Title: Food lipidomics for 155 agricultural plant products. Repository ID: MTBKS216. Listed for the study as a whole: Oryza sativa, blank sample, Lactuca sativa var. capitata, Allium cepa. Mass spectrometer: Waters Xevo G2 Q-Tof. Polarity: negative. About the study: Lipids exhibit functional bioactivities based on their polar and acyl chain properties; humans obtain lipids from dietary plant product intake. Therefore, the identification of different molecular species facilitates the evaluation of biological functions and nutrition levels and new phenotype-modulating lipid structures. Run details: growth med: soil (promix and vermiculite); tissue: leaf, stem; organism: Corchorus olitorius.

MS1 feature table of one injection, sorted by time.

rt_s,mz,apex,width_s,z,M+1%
467,199.809,4.3e2,2,-,-
467,142.883,3.3e2,8,-,-
467,101.932,2.5e2,4,-,-
467,699.501,2.5e2,3,-,-
467,732.442,3.8e2,2,-,-
467,199.806,4.7e2,4,-,-
467,1452.981,2.3e2,3,-,-
467,221.842,2.2e2,2,-,-
467,758.446,2.1e2,3,-,-
468,755.413,3.8e2,2,-,-
468,730.430,2.1e2,2,-,-
468,1448.939,4.1e2,1,-,-
468,134.036,2.7e2,2,-,-
468,146.966,2.3e2,2,-,-
468,1450.989,2.0e2,2,1,115
468,299.205,7.3e2,2,-,-
468,692.440,3.6e2,2,-,-
469,673.481,4.0e2,4,-,-
469,691.447,3.6e2,7,-,-
469,322.717,2.4e2,4,-,-
469,939.536,1.9e2,3,-,-
469,299.201,5.5e2,6,-,-
470,219.844,3.1e2,3,-,-
470,124.048,2.0e2,2,-,-
470,734.453,1.9e2,3,-,-
470,951.522,3.8e2,4,-,-
470,732.455,3.6e2,3,-,-
470,107.025,3.5e2,1,-,-
470,952.509,2.7e2,5,-,-
470,134.033,2.2e2,1,-,-
470,130.042,1.9e2,2,-,-
470,199.803,7.2e2,3,-,-
470,106.040,2.1e2,2,-,-
470,180.842,6.8e2,6,-,-
470,694.473,3.1e2,4,-,-
470,123.056,2.1e2,4,-,-
471,696.474,2.8e2,3,-,-
471,699.494,2.1e2,3,-,-
471,954.519,2.0e2,7,-,-
472,124.051,2.5e2,3,-,-
472,842.601,1.8e2,3,-,-
473,639.570,3.0e2,4,-,-
473,320.719,2.9e2,3,-,-
473,640.575,2.6e2,5,-,-
473,939.539,2.4e2,5,-,-
473,144.886,2.4e2,4,-,-
474,299.206,6.2e2,4,-,-
474,257.817,2.2e2,5,-,-
474,953.521,1.9e2,4,-,-
475,734.477,2.1e2,4,-,-
476,673.473,4.3e2,7,-,-
476,159.979,2.8e2,2,-,-
476,134.042,2.6e2,4,-,-
476,121.039,2.6e2,5,-,-
476,137.037,1.9e2,3,-,-
476,195.812,7.5e2,15,-,-
476,322.719,4.1e2,7,-,-
477,144.882,3.0e2,3,-,-
477,672.468,5.7e2,6,-,-
477,937.535,5.6e2,2,-,-
477,756.448,2.7e2,2,1,44
477,136.053,2.4e2,2,-,-
477,110.035,2.0e2,2,-,-
477,696.469,3.6e2,5,-,-
477,699.512,2.1e2,5,-,-
477,693.450,7.6e2,8,-,-
477,694.452,5.9e2,8,-,-
477,199.807,5.1e2,5,-,-
478,673.482,4.4e2,4,-,-
478,699.502,3.6e2,2,-,-
479,299.202,7.2e2,4,-,-
479,146.967,2.7e2,2,-,-
479,320.715,2.6e2,6,-,-
479,828.586,2.3e2,2,-,-
479,732.461,3.3e2,2,-,-
479,834.584,5.4e2,2,-,-
479,673.494,4.0e2,2,-,-
479,1447.953,3.0e2,2,-,-
480,180.839,7.3e2,4,-,-
480,971.802,4.3e2,3,-,-
480,243.895,1.9e2,2,-,-
480,142.882,3.3e2,4,-,-
480,802.558,1.8e2,2,-,-
480,139.008,2.2e2,1,-,-
480,694.436,2.8e2,1,-,-
480,121.042,2.3e2,5,-,-
480,698.484,2.0e2,2,-,-
481,219.844,4.0e2,3,-,-
481,732.446,2.6e2,3,-,-
481,113.002,2.1e2,1,-,-
481,106.041,1.9e2,3,-,-
481,835.558,3.0e2,3,-,-
481,751.410,1.9e2,2,-,-
481,144.884,6.1e2,3,-,-
481,320.715,2.9e2,2,-,-
481,692.447,2.1e2,2,-,-
481,288.752,2.0e2,3,-,-
482,673.485,4.3e2,5,-,-
482,199.804,4.0e2,4,-,-
482,101.932,2.0e2,2,-,-
482,300.209,2.0e2,2,-,-
482,670.457,5.9e2,8,-,-
482,734.465,3.6e2,2,-,-
482,756.432,3.5e2,1,-,-
482,814.568,2.6e2,1,-,-
482,698.496,2.3e2,2,-,-
482,672.476,4.9e2,5,-,-
482,187.940,4.3e2,2,-,-
483,699.502,5.1e2,2,-,-
483,697.494,4.7e2,2,-,-
483,322.716,3.6e2,4,-,-
483,134.035,2.4e2,4,-,-
483,698.477,2.1e2,2,-,-
483,101.935,2.0e2,2,-,-
483,106.041,2.9e2,1,-,-
483,124.052,2.7e2,1,-,-
484,937.537,4.4e2,3,-,-
484,320.719,2.4e2,1,-,-
484,691.438,5.6e2,3,-,-
485,732.445,2.7e2,1,-,-
485,136.053,2.0e2,5,-,-
485,939.543,1.9e2,2,-,-
485,697.475,6.8e2,5,-,-
485,195.811,6.7e2,9,-,-
485,692.434,2.8e2,2,-,-
485,123.057,4.0e2,1,-,-
485,754.421,4.0e2,3,-,-
486,734.457,3.9e2,3,-,-
486,121.041,2.5e2,3,-,-
486,670.451,5.1e2,6,-,-
486,691.447,5.0e2,2,1,26
486,696.476,4.2e2,5,-,-
486,755.430,2.7e2,5,-,-
486,694.449,5.0e2,4,-,-
486,130.035,2.0e2,2,-,-
487,101.933,3.5e2,2,-,-
487,219.845,2.9e2,4,-,-
487,299.202,6.4e2,6,-,-
487,159.974,3.5e2,1,-,-
487,782.452,2.2e2,2,-,-
487,735.458,2.3e2,4,-,-
488,696.471,4.1e2,4,-,-
488,221.843,2.9e2,2,-,-
488,106.041,2.3e2,1,-,-
488,107.025,1.9e2,2,-,-
488,771.393,3.5e2,2,-,-
488,699.493,3.2e2,2,-,-
488,159.977,2.7e2,2,-,-
489,694.464,3.9e2,2,-,-
489,727.415,2.1e2,3,-,-
489,124.051,1.9e2,2,-,-
489,673.481,3.8e2,3,-,-
489,320.713,2.4e2,2,-,-
489,322.717,3.5e2,3,-,-
489,134.034,3.0e2,1,-,-
490,146.964,2.2e2,2,-,-
490,199.806,4.0e2,3,-,-
490,732.458,3.2e2,3,-,-
490,756.441,3.5e2,6,-,-
490,692.439,2.1e2,2,-,-
490,195.812,5.6e2,2,-,-
491,162.893,2.9e2,1,-,-
491,180.838,6.1e2,2,-,-
491,136.051,2.7e2,1,-,-
491,691.436,4.7e2,6,-,-
492,732.445,3.4e2,7,-,-
492,134.896,2.1e2,2,-,-
492,485.277,2.0e2,3,-,-
492,699.495,5.1e2,1,-,-
492,131.035,3.3e2,2,-,-
492,937.543,4.9e2,4,-,-
492,320.716,3.6e2,1,-,-
492,1004.861,2.5e2,2,-,-
493,951.514,2.3e2,5,-,-
493,672.470,6.5e2,10,-,-
493,938.533,2.6e2,3,-,-
493,219.846,4.5e2,3,-,-
493,106.044,3.0e2,2,-,-
493,694.455,6.8e2,3,-,-
493,734.468,3.9e2,3,-,-
493,322.720,2.8e2,4,-,-
494,182.834,1.8e2,3,-,-
494,146.963,2.1e2,3,-,-
494,802.565,3.0e2,2,-,-
494,144.884,2.6e2,3,-,-
495,670.457,5.6e2,5,-,-
495,144.877,2.0e2,2,-,-
495,125.033,1.9e2,3,-,-
495,485.284,1.9e2,1,-,-
495,696.476,4.8e2,5,-,-
495,937.529,3.4e2,3,-,-
495,121.039,2.4e2,3,-,-
496,691.434,3.5e2,3,-,-
496,322.712,3.4e2,4,-,-
496,698.495,2.3e2,3,-,-
496,231.936,1.9e2,3,-,-
496,951.528,3.3e2,3,-,-
496,134.037,2.4e2,4,-,-
496,106.036,2.3e2,2,-,-
497,800.548,2.6e2,2,-,-
